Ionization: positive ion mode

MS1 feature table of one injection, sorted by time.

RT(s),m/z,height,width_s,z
947,970.600,2.8e1,3,-
947,542.563,2.7e1,5,-
947,689.679,2.2e1,3,-
947,354.191,8.1e1,4,-
947,552.545,7.7e1,6,-
947,582.589,5.9e1,21,-
947,536.514,5.5e1,5,-
947,588.549,5.1e1,8,-
947,804.555,3.7e1,8,1
947,783.563,3.6e1,4,-
947,633.598,3.3e1,5,-
947,496.482,3.1e1,19,-
947,647.617,3.1e1,3,-
947,714.686,2.9e1,9,-
947,659.382,2.6e1,5,-
947,728.699,2.4e1,7,-
947,735.474,2.2e1,2,-
948,554.565,6.3e1,23,-
948,617.586,3.1e1,11,-
948,586.526,2.9e1,6,-
948,547.493,2.4e1,5,-
948,704.690,3.5e1,8,-
948,505.244,3.4e1,7,-
948,690.694,3.3e1,3,-
948,525.522,3.0e1,18,-
949,620.611,7.2e1,23,-
949,782.570,6.9e1,23,-
949,441.305,5.3e1,5,-
949,646.621,5.2e1,6,-
949,529.367,4.7e1,6,-
949,644.615,4.4e1,6,-
949,413.266,3.9e1,7,-
949,692.692,3.6e1,5,-
949,539.537,3.5e1,6,-
949,506.474,2.7e1,8,-
949,337.275,2.6e1,10,-
949,687.648,2.1e1,4,-
949,611.627,2.1e1,6,-
949,568.577,6.8e1,26,-
949,608.612,6.6e1,7,-
